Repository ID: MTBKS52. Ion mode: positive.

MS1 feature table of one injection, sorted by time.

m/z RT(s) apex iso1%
186.965 668 4.0e1 -
469.226 668 3.5e1 -
559.172 668 3.0e1 -
488.245 668 1.6e1 -
140.996 668 1.0e1 -
157.999 669 1.4e1 -
469.236 669 4.1e1 -
528.248 669 2.9e1 -
112.518 671 2.3e1 -
115.964 671 2.5e1 -
241.885 671 1.4e1 -
101.074 671 1.1e1 -
165.989 672 1.2e1 -
337.278 673 3.0e1 37
143.960 673 2.2e1 -
153.983 673 1.0e1 -
139.992 673 4.2e1 -
500.271 674 1.3e1 -
169.980 674 1.2e1 -
111.518 674 2.0e1 -
140.997 674 1.7e1 -
337.165 675 1.1e1 -
620.250 675 1.0e1 -
186.967 676 3.7e1 -
287.631 676 1.8e1 -
452.245 676 4.6e1 -
240.099 676 2.1e1 -
547.300 676 9.1e0 -
143.963 677 2.3e1 -
111.983 677 2.1e1 -
596.312 677 1.8e1 -
101.071 677 1.0e1 -
100.011 677 1.0e1 -
412.213 677 2.9e1 -
184.988 677 2.5e1 -
635.204 678 4.8e1 49
581.283 678 2.9e1 -
601.270 678 3.7e1 54
102.031 678 1.1e1 -
153.980 678 1.1e1 -
561.273 679 4.7e1 -
632.196 679 3.4e1 -
634.220 679 1.9e1 -
140.995 679 1.7e1 -
596.323 680 1.9e1 -
497.303 680 2.9e1 -
154.991 680 2.0e1 -
335.257 681 2.4e1 -
538.307 681 2.3e1 -
112.515 681 1.5e1 -
149.029 681 9.2e0 -
354.271 681 2.7e1 -
532.348 681 2.1e1 -
568.231 682 1.9e1 -
497.312 682 3.7e1 -
143.958 682 2.9e1 -
701.365 682 2.5e1 -
482.324 683 2.2e1 -
140.998 684 1.4e1 -
169.977 684 1.4e1 -
241.887 684 1.4e1 -
117.966 685 1.1e1 -
130.969 685 2.5e1 -
139.991 686 3.9e1 -
112.517 686 1.7e1 -
480.307 688 3.7e1 -
500.285 688 2.1e1 -
337.277 688 1.8e1 -
505.259 689 3.9e1 -
558.165 689 3.0e1 -
559.178 689 2.7e1 -
1009.527 689 1.5e1 -
470.233 689 4.9e1 -
141.964 689 4.6e1 -
471.141 689 2.0e1 -
334.248 690 3.3e1 -
1011.519 690 1.1e1 -
460.283 690 2.8e1 -
529.259 691 3.9e1 -
507.276 691 3.8e1 -
619.253 691 2.7e1 -
471.247 691 2.2e1 -
500.280 691 2.1e1 -
576.263 691 1.7e1 -
548.299 691 1.3e1 -
287.132 691 1.1e1 -
547.289 692 1.2e1 -
335.165 692 1.1e1 -
289.127 692 1.0e1 -
412.212 692 3.4e1 -
469.129 692 1.5e1 -
154.992 693 2.2e1 -
530.253 693 1.6e1 -
241.888 693 1.5e1 -
186.965 694 2.9e1 -
143.958 695 2.2e1 -
635.199 696 2.7e1 -
497.308 696 2.6e1 -
532.352 696 3.4e1 -
568.240 696 2.3e1 -
539.295 697 1.8e1 -
186.958 697 1.8e1 -
543.269 697 1.4e1 43
515.322 697 1.2e1 -
156.989 697 1.1e1 -
309.214 697 1.1e1 -
262.225 697 9.7e0 -
243.209 697 1.5e1 -
115.966 698 2.9e1 -
243.890 698 1.2e1 -
141.961 698 4.3e1 -
143.962 698 3.0e1 -
111.983 698 1.6e1 -
241.889 699 1.7e1 -
140.961 699 1.0e1 -
113.018 699 1.9e1 -
311.021 699 9.1e0 -
139.988 700 3.6e1 -
112.520 700 2.1e1 -
115.965 700 2.0e1 -
597.298 701 4.1e1 43
158.006 701 1.2e1 -
223.989 702 1.2e1 -
130.972 703 1.8e1 -
338.285 703 1.7e1 -
139.992 704 4.4e1 -
101.069 704 1.4e1 -
140.997 705 1.8e1 -
101.072 705 1.7e1 -
130.967 706 2.0e1 -
143.960 707 2.3e1 -
117.959 707 1.2e1 -
101.507 708 1.0e1 -
100.011 708 1.1e1 -
145.950 709 1.1e1 -
158.001 709 1.1e1 -
243.888 709 1.6e1 -
243.893 710 1.4e1 -
112.962 710 1.3e1 -
241.891 711 1.8e1 -
110.019 711 3.4e1 -
489.274 711 2.5e1 -
145.960 712 1.5e1 -
111.520 712 3.0e1 -
112.519 712 1.3e1 -
489.262 714 4.9e1 -
471.247 714 2.3e1 26
529.258 714 2.0e1 -
253.049 714 1.4e1 -
184.988 715 3.7e1 -
335.264 715 4.3e1 -
507.270 715 2.0e1 -
112.516 716 2.2e1 -
130.970 716 2.1e1 -
141.959 716 3.7e1 -
140.997 716 2.1e1 -
154.995 716 1.6e1 -
530.265 717 1.0e1 -
130.966 717 1.5e1 -
111.979 718 1.5e1 -
243.883 718 1.3e1 -
113.964 718 4.1e1 -
184.984 718 3.2e1 -
186.961 718 3.1e1 -
241.887 718 1.7e1 -
128.952 720 2.8e1 -
130.968 720 1.5e1 -
125.965 721 9.1e0 -
528.413 721 1.3e1 -
182.974 722 3.4e1 -
313.238 723 3.7e1 -
440.364 723 2.0e1 -
100.012 723 1.1e1 -
141.986 724 2.5e1 -
468.390 724 1.1e1 -
145.957 725 1.2e1 -
144.985 725 1.4e1 -
380.330 726 2.3e1 -
241.888 727 1.9e1 -
137.968 727 1.4e1 -
140.958 728 1.3e1 -
327.254 729 1.2e1 -
184.985 729 3.3e1 -
277.184 730 4.9e1 -
579.297 730 4.7e1 -
115.969 730 2.5e1 -
130.969 731 1.4e1 -
114.015 731 9.6e0 -
518.318 731 1.7e1 -
145.956 731 1.7e1 -
186.964 732 3.2e1 -
518.333 732 1.6e1 -
130.967 732 1.9e1 -
117.957 732 1.8e1 -
143.962 733 3.2e1 -
498.346 733 3.0e1 -
262.143 733 1.7e1 -
313.909 733 9.3e0 -
243.892 734 1.5e1 -
137.969 734 1.3e1 -
158.961 735 4.6e1 -
182.970 736 2.5e1 -
110.020 736 2.4e1 -
128.955 736 2.2e1 -
101.509 737 1.0e1 -
113.965 737 3.8e1 -
142.991 738 1.7e1 -
184.989 738 3.4e1 -
182.966 739 2.7e1 -
223.997 739 1.3e1 -
143.964 740 3.4e1 -
184.983 741 3.4e1 -
130.971 741 1.5e1 -
142.985 741 1.6e1 -
243.888 741 1.4e1 -
140.998 743 2.7e1 -
156.994 744 1.4e1 -
117.964 744 1.2e1 -
101.071 745 1.5e1 -
137.970 746 1.2e1 -
143.963 747 3.4e1 -
140.956 747 1.5e1 -
158.964 747 4.0e1 -
141.985 748 3.4e1 -
241.886 748 1.9e1 -
137.964 748 1.0e1 -
112.517 749 2.3e1 -
165.987 750 1.7e1 -
141.961 751 3.7e1 -
154.966 751 1.2e1 -
140.997 752 2.3e1 -
245.886 752 1.2e1 -
128.955 752 2.2e1 -
140.958 752 1.4e1 -
241.886 753 2.7e1 -
141.987 753 2.5e1 -
128.950 754 1.8e1 -
112.516 754 1.8e1 -
137.968 754 1.3e1 -
101.071 755 1.6e1 -
137.964 755 1.2e1 -
110.019 755 3.9e1 -
143.964 756 3.7e1 -
301.142 757 5.0e1 -
112.518 757 2.7e1 -
128.953 757 1.8e1 -
149.025 757 4.5e1 -
301.148 757 3.9e1 -
165.991 758 1.9e1 -
156.991 760 1.6e1 -
142.987 760 1.3e1 -
145.960 760 1.2e1 -
186.983 761 2.8e1 -
284.911 761 1.6e1 -
137.969 761 1.2e1 -
112.968 761 1.1e1 -
115.966 761 3.5e1 -
223.986 762 2.6e1 -
243.886 762 2.0e1 -
144.981 762 9.2e0 -
130.971 766 1.1e1 -
245.885 766 9.4e0 -
429.321 766 1.4e1 -
178.992 766 1.1e1 -
137.965 767 2.0e1 -
112.969 767 1.1e1 -
158.964 768 4.4e1 -
113.965 768 3.8e1 -
117.962 768 1.4e1 -
101.065 768 1.2e1 -
301.148 768 9.1e0 -
143.962 769 4.4e1 -
128.957 769 1.5e1 -
111.983 769 1.1e1 -
149.028 769 1.0e1 -
241.888 770 2.6e1 -
178.999 770 1.2e1 -
113.013 770 2.8e1 -
182.966 771 2.7e1 -
141.963 772 4.1e1 -
112.962 772 1.1e1 -
186.977 772 3.7e1 -
101.072 772 1.9e1 -
223.989 773 1.9e1 -
142.989 773 1.7e1 -
156.992 773 1.5e1 -
140.998 774 3.8e1 -
144.986 774 1.0e1 -
338.282 774 1.6e1 -
101.012 775 1.1e1 -
112.520 776 2.4e1 -
509.285 776 2.2e1 -
140.961 776 1.5e1 -
531.278 777 2.7e1 -
128.949 777 1.6e1 -
149.027 777 1.1e1 -
245.878 777 1.1e1 -
101.507 778 1.0e1 -
163.991 778 1.3e1 -
141.987 779 2.5e1 -
143.960 780 3.9e1 -
128.953 781 1.5e1 -
142.989 781 1.9e1 -
313.908 781 1.1e1 -
137.964 782 1.3e1 -
115.967 783 2.9e1 -
101.073 783 1.6e1 -
114.016 783 1.0e1 -
158.965 783 3.0e1 -
178.993 783 1.2e1 -
184.988 784 4.9e1 -
140.999 784 3.9e1 -
366.374 784 1.4e1 -
284.918 784 1.4e1 -
112.516 785 2.6e1 -
140.996 786 3.7e1 -
117.963 786 1.6e1 -
138.979 786 1.3e1 -
186.983 787 3.4e1 -
137.967 787 1.5e1 -
125.973 787 1.3e1 -
223.994 788 2.3e1 -
154.969 788 2.0e1 -
142.989 789 1.6e1 -
101.508 789 1.1e1 -
125.969 790 1.3e1 -
144.987 790 1.1e1 -
158.002 790 9.5e0 -
182.969 792 3.5e1 -
223.990 792 2.1e1 -
117.959 792 1.3e1 -
241.885 793 2.5e1 -
138.972 794 1.2e1 -
366.375 794 1.1e1 -
137.969 795 1.5e1 -
101.012 796 1.1e1 -
313.911 797 1.0e1 -
125.973 797 1.0e1 -
113.966 798 2.8e1 -
128.954 798 1.5e1 -
102.033 798 1.2e1 -
142.990 799 2.0e1 -
241.884 800 2.5e1 -
156.991 800 1.7e1 -
101.508 801 9.1e0 -
291.896 802 1.0e1 -
100.960 802 9.8e0 -
223.993 803 1.5e1 -
112.518 803 3.1e1 -
138.976 805 1.3e1 -
186.982 805 3.2e1 -
140.995 806 3.3e1 -
241.888 806 2.5e1 -
282.912 806 9.4e0 -
141.959 806 3.6e1 -
223.987 806 1.8e1 -
178.996 806 1.1e1 -
243.889 807 3.7e1 -
142.996 807 2.1e1 -
114.016 807 1.2e1 -
117.962 808 1.6e1 -
158.965 808 2.9e1 -
101.074 809 1.6e1 -
309.198 809 1.0e1 -
137.969 810 1.4e1 -
178.993 810 1.2e1 -
417.250 810 1.2e1 -
149.023 810 1.2e1 -
111.980 810 1.1e1 -
153.959 810 1.0e1 -
309.198 811 1.0e1 -
142.993 811 1.5e1 -
114.017 812 9.8e0 -
140.998 813 4.0e1 -
639.148 813 1.3e1 -
300.981 813 1.0e1 -
141.959 813 3.1e1 -
241.890 813 2.7e1 -
156.994 813 1.4e1 -
271.099 814 1.5e1 -
313.267 814 1.4e1 -
145.959 814 2.5e1 -
538.194 814 1.3e1 -
101.509 815 1.0e1 -
578.194 815 2.3e1 -
509.293 815 1.3e1 -
531.269 815 1.0e1 -
483.280 816 3.8e1 24
270.097 816 3.0e1 33
284.912 816 1.7e1 -
578.205 816 1.5e1 -
337.282 816 2.1e1 -
271.094 816 1.7e1 -
138.974 816 1.4e1 -
507.258 816 1.2e1 -
186.980 817 3.9e1 -
291.614 817 1.5e1 -
302.980 817 4.7e1 -
241.886 817 2.6e1 -
506.255 818 3.5e1 -
